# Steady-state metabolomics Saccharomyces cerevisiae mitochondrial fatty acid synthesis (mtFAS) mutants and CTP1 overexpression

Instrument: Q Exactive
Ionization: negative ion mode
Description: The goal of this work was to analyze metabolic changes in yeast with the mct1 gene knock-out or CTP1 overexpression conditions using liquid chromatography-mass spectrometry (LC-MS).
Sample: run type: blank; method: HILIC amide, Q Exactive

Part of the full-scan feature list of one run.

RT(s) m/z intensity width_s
315 91.033 2.0e6 7
315 133.056 1.6e6 2
315 106.047 1.6e6 4
317 101.000 1.2e6 3
317 119.025 7.0e6 2
317 182.047 6.3e6 2
317 147.031 6.1e6 2
317 169.052 6.1e6 2
317 82.030 5.7e6 2
317 117.021 5.1e6 2
317 108.021 5.1e6 2
317 170.047 4.9e6 2
317 104.026 4.1e6 2
317 135.031 4.0e6 2
317 132.021 3.9e6 2
317 187.074 3.8e6 2
317 199.074 3.5e6 2
317 238.084 3.4e6 2
317 141.021 3.2e6 2
317 144.044 3.2e6 2
317 97.005 3.2e6 1
317 241.084 3.0e6 2
317 181.052 2.9e6 2
317 144.020 2.8e6 2
317 146.047 2.7e6 1
317 102.010 2.6e6 2
317 77.014 2.3e6 2
317 186.042 2.1e6 2
317 119.049 1.8e6 2
317 208.063 1.8e6 2
317 114.010 1.7e6 1
317 103.018 1.7e6 2
317 175.026 1.6e6 2
317 199.082 1.5e6 6
317 156.032 1.5e6 1
317 120.061 1.4e6 2
317 108.034 1.2e6 2
317 194.047 1.2e6 10
317 117.029 1.1e6 2
318 135.020 2.9e6 1
318 197.058 2.5e6 2
318 171.031 2.2e6 1
318 176.058 2.1e6 2
318 124.015 2.0e6 2
318 227.069 1.9e6 2
318 133.016 1.6e6 3
318 303.111 1.5e6 1
318 277.095 1.4e6 2
318 123.031 1.3e6 2
318 221.058 1.2e6 2
318 168.032 1.2e6 1
318 220.063 1.1e6 2
318 197.047 1.1e6 2
318 217.084 1.1e6 3
318 105.034 1.1e6 1
319 82.030 4.7e6 1
320 81.046 3.8e6 2
320 82.030 5.0e6 1
320 236.094 1.2e6 3
320 276.100 1.7e6 3
320 215.069 1.4e6 5
320 277.095 1.3e6 4
320 303.111 1.3e6 3
321 252.100 6.1e6 3
321 223.074 5.7e6 3
321 187.074 4.6e6 4
321 238.084 3.9e6 3
321 81.046 3.7e6 5
321 141.021 3.1e6 2
321 264.100 3.1e6 3
321 201.089 2.8e6 6
321 278.116 2.2e6 3
321 250.084 2.2e6 2
321 186.042 2.2e6 2
321 197.058 2.2e6 3
321 227.069 2.1e6 3
321 291.111 2.1e6 3
321 208.063 2.0e6 3
321 239.069 1.9e6 3
321 235.074 1.9e6 3
321 279.111 1.9e6 3
321 198.042 1.9e6 3
321 282.111 1.7e6 3
321 267.100 1.7e6 4
321 154.041 1.6e6 4
321 209.058 1.5e6 4
321 262.084 1.4e6 2
321 167.036 1.3e6 3
321 204.053 1.2e6 3
321 156.032 1.6e6 2
321 175.026 1.4e6 3
321 221.058 1.3e6 5
321 194.047 1.3e6 3
321 114.010 1.2e6 2
321 108.021 5.3e6 1
321 82.030 4.6e6 1
321 121.028 3.7e6 2
321 214.093 2.1e6 3
321 183.031 1.6e6 3
321 212.077 1.3e6 3
322 256.095 1.3e6 3
322 281.115 1.3e6 3
323 97.005 2.9e6 1
323 156.057 6.9e6 5
323 158.047 6.7e6 1
323 147.031 6.6e6 1
323 82.030 6.0e6 2
323 82.041 5.8e6 4
323 159.031 5.7e6 1
323 170.047 5.2e6 1
323 108.021 5.2e6 1
323 117.021 5.0e6 1
323 104.026 3.9e6 1
323 106.037 3.1e6 1
323 141.021 3.0e6 1
323 132.021 3.0e6 1
323 111.020 3.0e6 1
323 144.044 2.6e6 1
323 144.020 2.5e6 1
323 106.046 2.3e6 6
323 102.010 2.2e6 1
323 174.042 2.1e6 1
323 124.015 2.1e6 1
323 77.014 2.0e6 1
323 145.016 1.7e6 1
323 129.033 1.5e6 1
323 136.015 1.5e6 1
323 133.016 1.4e6 1
323 101.000 1.4e6 4
323 165.042 1.4e6 4
323 134.040 1.4e6 5
323 156.032 1.3e6 2
323 134.056 1.2e6 5
323 140.026 1.2e6 1
323 94.005 1.2e6 1
323 164.066 1.1e6 2
323 130.029 1.1e6 2
323 224.058 1.7e6 1
323 344.137 1.1e6 2
323 225.053 1.1e6 4
324 283.264 2.2e6 3
324 255.233 2.1e6 2
325 131.041 3.3e6 1
325 106.036 3.2e6 1
325 97.005 2.5e6 1
325 121.056 2.0e6 1
325 133.016 1.2e6 1
326 132.040 3.5e6 7
326 146.047 2.2e6 7
326 173.066 1.8e6 7
326 108.034 1.4e6 6
326 120.061 1.4e6 11
326 211.063 1.3e6 3
327 174.042 2.3e6 7
327 103.018 1.5e6 2
327 140.026 1.3e6 3
327 157.016 1.1e6 4
327 159.031 6.7e6 7
327 82.030 6.2e6 3
327 82.041 6.0e6 4
327 117.021 5.3e6 2
327 141.021 3.9e6 2
327 99.020 3.9e6 3
327 132.021 3.5e6 3
327 144.044 3.3e6 7
327 144.020 2.7e6 6
327 97.005 2.6e6 2
327 124.015 2.6e6 2
327 102.010 2.5e6 8
327 91.033 2.1e6 13
327 133.016 2.0e6 1
327 171.031 1.9e6 9
327 130.029 1.8e6 6
327 167.036 1.6e6 7
327 134.040 1.5e6 4
327 136.015 1.5e6 8
327 168.032 1.5e6 7
327 135.040 1.5e6 9
327 214.093 1.4e6 8
327 123.031 1.3e6 4
327 94.005 1.3e6 6
327 101.000 1.3e6 3
327 105.034 1.2e6 11
327 164.066 1.2e6 10
327 109.004 1.1e6 3
328 265.084 1.1e6 6
328 208.063 2.1e6 9
329 198.042 2.4e6 7
329 180.032 1.4e6 7
330 238.085 3.1e6 7
330 197.058 2.5e6 7
330 186.042 2.2e6 7
330 235.074 1.7e6 6
330 112.986 1.1e6 2
330 106.005 1.4e6 4
331 106.045 4.7e6 2
331 209.058 1.6e6 7
331 156.032 1.5e6 7
331 142.016 1.3e6 7
331 249.089 2.2e6 6
